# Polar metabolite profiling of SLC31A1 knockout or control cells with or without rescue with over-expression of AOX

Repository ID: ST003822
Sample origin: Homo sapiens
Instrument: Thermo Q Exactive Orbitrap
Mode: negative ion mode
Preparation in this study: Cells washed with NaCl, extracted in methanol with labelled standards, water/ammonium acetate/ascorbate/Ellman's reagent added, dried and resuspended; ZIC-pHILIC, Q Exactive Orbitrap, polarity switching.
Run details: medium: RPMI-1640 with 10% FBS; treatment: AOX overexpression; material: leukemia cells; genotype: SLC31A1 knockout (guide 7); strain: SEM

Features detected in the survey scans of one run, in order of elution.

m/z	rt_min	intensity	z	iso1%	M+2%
413.962	2.94	8.6e4	-	-	-
323.089	2.94	7.9e4	-	-	-
166.999	2.96	5.0e5	-	-	-
116.035	2.96	3.7e5	-	-	-
182.046	2.96	1.0e5	-	-	-
128.009	2.96	9.3e4	-	-	-
454.057	2.96	8.3e4	-	-	-
124.992	2.99	1.6e6	-	-	-
135.002	2.99	2.6e5	-	-	-
178.981	2.99	1.7e5	-	-	-
174.997	2.99	1.5e5	-	-	-
597.014	2.99	1.1e5	-	-	-
238.072	2.99	1.1e5	-	-	-
391.025	2.99	8.8e4	-	-	-
420.034	2.99	7.8e4	-	-	-
392.987	3.01	3.1e5	-	-	-
462.902	3.01	2.0e5	-	-	-
171.030	3.01	2.0e5	-	-	-
153.987	3.01	2.0e5	-	-	-
408.981	3.01	1.6e5	-	-	-
309.171	3.01	1.2e5	-	-	-
789.554	3.01	1.1e5	-	-	-
180.013	3.01	1.0e5	-	-	-
413.030	3.01	8.2e4	-	-	-
136.994	3.04	1.1e6	-	-	-
396.999	3.04	8.9e5	-	-	-
151.964	3.04	7.6e5	-	-	-
80.965	3.04	7.3e5	-	-	-
169.015	3.04	5.5e5	-	-	-
179.992	3.04	4.4e5	-	-	-
94.996	3.04	3.5e5	-	-	-
547.963	3.04	3.2e5	-	-	-
382.006	3.04	2.9e5	-	-	-
269.031	3.04	2.1e5	-	-	-
106.996	3.04	2.0e5	-	-	-
176.029	3.04	1.7e5	-	-	-
404.931	3.04	1.1e5	-	-	-
307.962	3.04	1.0e5	-	-	-
436.047	3.04	9.6e4	-	-	-
152.972	3.06	1.3e6	-	-	-
117.019	3.06	9.4e5	-	-	-
302.061	3.06	6.4e5	1	16	-
161.009	3.06	6.2e5	-	-	-
150.986	3.06	5.6e5	-	-	-
168.966	3.06	4.4e5	-	-	-
876.870	3.06	4.4e5	-	-	-
260.923	3.06	3.8e5	-	-	-
184.969	3.06	2.8e5	-	-	-
333.092	3.06	2.3e5	-	-	-
275.988	3.06	2.3e5	-	-	-
141.955	3.06	2.2e5	-	-	-
162.993	3.06	1.7e5	-	-	-
763.566	3.06	1.7e5	-	-	-
149.042	3.06	1.6e5	-	-	-
276.981	3.06	1.4e5	-	-	-
341.100	3.06	1.3e5	-	-	-
456.972	3.06	1.2e5	-	-	-
199.960	3.06	1.2e5	-	-	-
143.035	3.06	1.1e5	-	-	-
229.036	3.06	9.8e4	-	-	-
413.959	3.06	7.5e4	-	-	-
426.891	3.08	6.7e5	-	-	-
135.030	3.09	1.1e6	-	-	-
122.003	3.09	8.2e5	-	-	-
154.015	3.09	7.1e5	-	-	-
120.009	3.09	5.1e5	-	-	-
216.933	3.09	3.3e5	-	-	-
139.964	3.09	3.0e5	-	-	-
179.056	3.09	2.1e5	-	-	-
169.008	3.09	1.9e5	-	-	-
145.051	3.09	1.9e5	-	-	-
150.999	3.09	1.4e5	-	-	-
209.009	3.09	1.0e5	-	-	-
301.995	3.09	8.6e4	-	-	-
263.955	3.09	7.6e4	-	-	-
291.983	3.09	7.5e4	-	-	-
340.954	3.11	1.1e6	-	-	-
89.024	3.11	1.1e6	-	-	-
127.004	3.11	3.0e5	-	-	-
186.965	3.11	2.6e5	-	-	-
426.708	3.11	2.4e5	-	-	-
552.936	3.11	1.5e5	-	-	-
221.022	3.11	1.5e5	-	-	-
113.960	3.11	1.4e5	-	-	-
177.997	3.11	1.4e5	-	-	-
368.974	3.11	1.3e5	-	-	-
289.102	3.11	9.4e4	-	-	-
323.984	3.11	8.3e4	-	-	-
274.984	3.14	1.5e6	-	-	-
346.051	3.14	1.1e6	1	18	-
153.988	3.14	3.8e5	-	-	-
152.983	3.14	3.1e5	-	-	-
184.955	3.14	3.1e5	-	-	-
167.959	3.14	2.7e5	-	-	-
414.920	3.14	2.4e5	-	-	-
124.003	3.14	2.3e5	-	-	-
144.959	3.14	1.9e5	-	-	-
178.929	3.14	1.7e5	-	-	-
370.036	3.14	1.6e5	-	-	-
325.020	3.14	1.2e5	-	-	-
192.030	3.14	1.1e5	-	-	-
322.981	3.16	2.5e5	-	-	-
228.051	3.16	1.2e5	-	-	-
170.958	3.16	1.2e6	-	-	-
151.005	3.16	4.9e5	-	-	-
165.997	3.16	3.8e5	-	-	-
87.045	3.16	3.7e5	-	-	-
200.956	3.16	3.4e5	-	-	-
106.736	3.16	2.9e5	-	-	-
192.049	3.16	2.2e5	-	-	-
148.945	3.16	1.8e5	-	-	-
184.895	3.16	1.6e5	-	-	-
262.962	3.16	1.2e5	-	-	-
854.889	3.19	1.4e6	1	41	30
128.964	3.19	1.1e6	-	-	-
430.931	3.19	7.6e5	1	32	-
106.996	3.19	4.5e5	-	-	-
151.998	3.19	4.0e5	-	-	-
133.995	3.19	3.9e5	-	-	-
302.967	3.19	3.8e5	-	-	-
426.977	3.19	3.7e5	-	-	-
448.921	3.19	3.3e5	-	-	-
886.860	3.19	3.1e5	-	-	-
85.030	3.19	3.1e5	-	-	-
398.002	3.19	2.1e5	-	-	-
109.987	3.19	2.1e5	-	-	-
140.971	3.19	2.0e5	-	-	-
308.960	3.19	2.0e5	-	-	-
294.961	3.20	1.3e6	1	12	-
291.957	3.21	1.4e6	-	-	-
426.962	3.21	6.8e5	-	-	-
94.996	3.21	5.2e5	-	-	-
211.073	3.21	5.2e5	-	-	-
127.976	3.21	3.0e5	-	-	-
133.051	3.21	2.8e5	-	-	-
427.171	3.21	2.3e5	-	-	-
166.985	3.21	2.2e5	-	-	-
96.977	3.21	1.8e5	-	-	-
185.028	3.21	1.5e5	-	-	-
293.968	3.23	1.2e6	-	-	-
114.968	3.23	6.6e5	-	-	-
212.965	3.23	5.4e5	-	-	-
184.970	3.23	4.5e5	-	-	-
148.024	3.23	2.8e5	-	-	-
155.963	3.26	4.5e5	-	-	-
378.988	3.26	3.0e5	-	-	-
335.947	3.28	1.6e5	-	-	-
87.885	3.28	6.5e5	-	-	-
122.995	3.28	5.6e5	-	-	-
181.992	3.28	4.8e5	-	-	-
257.875	3.28	4.4e5	-	-	-
268.047	3.28	4.0e5	-	-	-
293.953	3.28	2.0e5	-	-	-
94.996	3.31	1.1e6	-	-	-
123.009	3.31	1.1e6	-	-	-
230.947	3.31	7.8e5	-	-	-
139.964	3.31	6.3e5	-	-	-
174.002	3.31	5.2e5	-	-	-
145.014	3.31	4.1e5	-	-	-
384.944	3.31	3.9e5	-	-	-
619.961	3.31	3.5e5	-	-	-
620.956	3.31	2.4e5	-	-	-
339.962	3.33	1.2e6	-	-	-
73.029	3.33	8.2e5	-	-	-
83.014	3.33	7.6e5	-	-	-
275.014	3.33	2.7e5	-	-	-
220.019	3.36	1.2e6	-	-	-
277.991	3.36	1.0e6	-	-	-
153.007	3.36	6.3e5	-	-	-
229.954	3.36	5.9e5	-	-	-
151.994	3.36	5.6e5	-	-	-
108.003	3.36	5.6e5	-	-	-
156.996	3.36	4.3e5	-	-	-
520.964	3.38	6.7e5	-	-	-
306.967	3.38	1.5e6	-	-	-
307.003	3.38	1.1e6	-	-	-
136.994	3.38	8.4e5	-	-	-
136.004	3.38	7.5e5	-	-	-
117.019	3.38	7.1e5	-	-	-
416.947	3.38	6.3e5	-	-	-
383.951	3.38	5.8e5	-	-	-
339.084	3.38	4.7e5	-	-	-
87.996	3.41	8.6e5	-	-	-
399.965	3.42	4.8e5	-	-	-
195.004	3.43	1.5e6	-	-	-
185.961	3.43	1.0e6	-	-	-
201.002	3.43	8.0e5	-	-	-
302.966	3.43	6.2e5	-	-	-
215.988	3.45	1.2e6	-	-	-
176.984	3.45	8.1e5	-	-	-
241.975	3.45	5.4e5	-	-	-
394.763	3.47	1.2e6	-	-	-
121.041	3.48	1.4e6	-	-	-
168.046	3.48	1.1e6	-	-	-
122.994	3.48	9.6e5	-	-	-
257.866	3.50	1.2e6	-	-	-
167.989	3.50	9.7e5	-	-	-
173.007	3.50	9.2e5	-	-	-
243.989	3.50	8.5e5	-	-	-
155.976	3.50	7.5e5	-	-	-
261.958	3.50	7.3e5	-	-	-
78.906	3.50	5.9e5	-	-	-
87.996	3.53	1.2e6	-	-	-
169.995	3.53	1.0e6	-	-	-
151.051	3.53	9.6e5	-	-	-
306.843	3.53	6.8e5	-	-	-
302.015	3.53	6.3e5	-	-	-
188.984	3.55	1.3e6	-	-	-
175.982	3.55	1.2e6	-	-	-
76.748	3.55	5.9e5	-	-	-
185.961	3.58	1.3e6	-	-	-
243.986	3.58	1.0e6	-	-	-
165.067	3.60	1.1e6	-	-	-
198.986	3.60	8.8e5	-	-	-
260.013	3.62	7.6e5	-	-	-
229.016	3.62	1.3e6	-	-	-
275.013	3.62	1.1e6	-	-	-
259.096	3.62	7.2e5	-	-	-
242.005	3.65	7.5e5	-	-	-
263.973	3.65	6.5e5	-	-	-
176.018	3.67	1.2e6	-	-	-
147.020	3.70	1.6e6	-	-	-
302.015	3.70	1.1e6	-	-	-
156.996	3.72	7.3e5	-	-	-
259.949	3.74	6.6e5	-	-	-
255.234	3.74	6.5e5	-	-	-
167.988	3.80	1.2e6	-	-	-
306.844	3.80	8.8e5	-	-	-
175.025	3.82	1.2e6	-	-	-
230.995	3.82	1.1e6	-	-	-
305.979	3.85	1.2e6	-	-	-
307.128	3.85	9.7e5	-	-	-
310.977	3.87	1.6e6	-	-	-
139.030	3.87	9.9e5	-	-	-
156.959	3.89	1.6e6	-	-	-
303.957	3.91	7.9e5	-	-	-
150.990	3.92	8.8e5	-	-	-
618.958	3.94	1.4e6	-	-	-
141.985	3.94	1.3e6	-	-	-
382.966	3.94	1.3e6	-	-	-
76.748	3.94	1.0e6	-	-	-
215.988	3.99	1.6e6	-	-	-
286.971	3.99	1.3e6	-	-	-
263.974	3.99	6.5e5	-	-	-
259.949	4.01	5.7e5	-	-	-
228.997	4.02	1.5e6	-	-	-
618.959	4.04	8.8e5	-	-	-
88.106	4.04	1.6e6	-	-	-
229.894	4.04	9.4e5	-	-	-
255.234	4.06	5.6e5	-	-	-
138.942	4.07	1.3e6	-	-	-
140.051	4.09	1.2e6	-	-	-
201.997	4.11	1.5e6	-	-	-
78.906	4.11	1.2e6	-	-	-
88.106	4.14	1.5e6	-	-	-
260.013	4.16	1.1e6	-	-	-
310.979	4.16	1.5e6	-	-	-
178.987	4.19	1.5e6	-	-	-
307.129	4.19	1.1e6	-	-	-
146.007	4.21	1.5e6	-	-	-
88.107	4.24	1.5e6	-	-	-
257.931	4.26	1.3e6	-	-	-
189.979	4.26	1.2e6	-	-	-
197.007	4.26	1.1e6	-	-	-
618.959	4.26	8.4e5	-	-	-
202.014	4.31	1.4e6	-	-	-
178.987	4.34	1.6e6	-	-	-
139.030	4.34	1.4e6	-	-	-
179.996	4.34	1.3e6	-	-	-
228.008	4.36	1.5e6	-	-	-
156.001	4.36	1.5e6	-	-	-
108.003	4.38	1.5e6	-	-	-
246.985	4.41	1.6e6	-	-	-
197.006	4.43	1.6e6	-	-	-
138.968	4.43	1.6e6	-	-	-
345.002	4.48	9.3e5	-	-	-
260.013	4.50	1.1e6	-	-	-
228.997	4.51	1.6e6	-	-	-
307.129	4.53	1.0e6	-	-	-
150.002	4.53	1.2e6	-	-	-
76.748	4.53	1.0e6	-	-	-
273.992	4.55	6.4e5	-	-	-
156.001	4.58	1.6e6	-	-	-
306.844	4.58	1.5e6	-	-	-
88.107	4.61	1.6e6	-	-	-
307.033	4.62	9.3e5	-	-	-
305.979	4.68	1.5e6	-	-	-
275.013	4.68	1.2e6	-	-	-
181.992	4.68	1.2e6	-	-	-
286.971	4.70	1.5e6	-	-	-
233.977	4.70	1.3e6	-	-	-
618.958	4.70	1.3e6	-	-	-
303.957	4.77	9.7e5	-	-	-
261.228	4.80	9.9e5	-	-	-
141.985	4.80	1.6e6	-	-	-
78.906	4.80	1.3e6	-	-	-
302.015	4.80	1.2e6	-	-	-
147.030	4.83	1.4e6	-	-	-
260.013	4.87	1.2e6	-	-	-
108.003	4.88	1.6e6	-	-	-
206.990	4.88	1.6e6	-	-	-
307.128	4.88	1.4e6	-	-	-
173.026	4.90	1.3e6	-	-	-
153.946	4.95	1.6e6	-	-	-
228.008	4.95	1.4e6	-	-	-
306.843	4.95	1.2e6	-	-	-
78.906	5.00	1.2e6	-	-	-
303.957	5.04	9.7e5	-	-	-
310.977	5.05	1.4e6	-	-	-
178.988	5.10	1.4e6	-	-	-
199.991	5.10	1.2e6	-	-	-
170.020	5.12	1.4e6	-	-	-
292.965	5.12	1.3e6	-	-	-
205.974	5.12	1.2e6	-	-	-
305.978	5.12	1.0e6	-	-	-
179.996	5.15	1.1e6	-	-	-
310.978	5.15	8.1e5	-	-	-
273.992	5.15	7.3e5	-	-	-
188.984	5.17	1.5e6	-	-	-
122.994	5.17	8.6e5	-	-	-
168.046	5.20	1.1e6	-	-	-
246.023	5.20	1.0e6	-	-	-
228.997	5.20	7.6e5	-	-	-
364.992	5.22	1.0e6	-	-	-
586.993	5.22	8.7e5	-	-	-
128.035	5.22	8.1e5	-	-	-
189.979	5.22	7.9e5	-	-	-
141.985	5.22	6.4e5	-	-	-
137.105	5.25	1.5e6	-	-	-
197.977	5.25	1.3e6	-	-	-
335.017	5.25	8.1e5	-	-	-
416.947	5.25	7.7e5	-	-	-
246.985	5.27	8.1e5	-	-	-
140.991	5.27	7.9e5	-	-	-
395.050	5.29	1.3e6	-	-	-
258.026	5.29	1.0e6	-	-	-
338.958	5.29	1.0e6	-	-	-
618.959	5.29	6.1e5	-	-	-
258.034	5.34	7.5e5	-	-	-
310.977	5.34	6.1e5	-	-	-
87.996	5.34	1.3e6	-	-	-
353.975	5.34	1.1e6	-	-	-
194.011	5.34	1.1e6	-	-	-
173.007	5.34	1.1e6	-	-	-
146.007	5.34	6.8e5	-	-	-
594.979	5.34	6.5e5	-	-	-
139.030	5.34	5.4e5	-	-	-
395.914	5.36	1.1e6	-	-	-
149.998	5.37	1.2e6	-	-	-
246.024	5.37	8.8e5	-	-	-
255.233	5.37	7.7e5	-	-	-
145.014	5.37	7.7e5	-	-	-
394.882	5.39	1.2e6	-	-	-
259.970	5.39	1.5e6	-	-	-
189.992	5.39	1.4e6	-	-	-
197.481	5.39	7.8e5	-	-	-
138.981	5.42	1.0e6	-	-	-
159.030	5.42	8.0e5	-	-	-
198.986	5.42	5.5e5	-	-	-
184.023	5.44	1.2e6	-	-	-
122.025	5.44	1.1e6	-	-	-
191.020	5.44	1.1e6	-	-	-
235.978	5.44	6.9e5	-	-	-
306.839	5.44	5.5e5	-	-	-
87.996	5.47	1.4e6	-	-	-
262.983	5.47	1.2e6	-	-	-
205.974	5.47	1.1e6	-	-	-
154.003	5.49	1.2e6	-	-	-
228.951	5.49	8.8e5	-	-	-
228.997	5.49	6.1e5	-	-	-
140.990	5.52	8.7e5	-	-	-
270.042	5.52	6.7e5	-	-	-
257.937	5.54	9.1e5	-	-	-
395.066	5.54	6.8e5	-	-	-
261.062	5.54	6.9e5	-	-	-
258.026	5.54	6.7e5	-	-	-
244.008	5.54	4.4e5	-	-	-
259.949	5.56	2.9e5	-	-	-
78.906	5.56	6.5e5	-	-	-
306.842	5.56	5.5e5	-	-	-
154.996	5.59	1.5e6	-	-	-
87.996	5.59	1.2e6	-	-	-
179.996	5.59	9.0e5	-	-	-
159.030	5.59	7.8e5	-	-	-
168.046	5.59	6.9e5	-	-	-
338.959	5.59	5.8e5	-	-	-
138.943	5.59	5.7e5	-	-	-
303.957	5.61	4.3e5	-	-	-
399.960	5.61	4.5e5	-	-	-
175.486	5.64	8.0e5	-	-	-
87.997	5.66	1.5e6	-	-	-
812.924	5.66	1.1e6	-	-	-
795.943	5.66	7.3e5	-	-	-
88.107	5.66	6.6e5	-	-	-
594.979	5.66	6.0e5	-	-	-
302.015	5.66	5.4e5	-	-	-
306.967	5.69	1.3e6	-	-	-
145.014	5.69	1.3e6	-	-	-
201.002	5.69	8.3e5	-	-	-
395.186	5.71	1.3e6	-	-	-
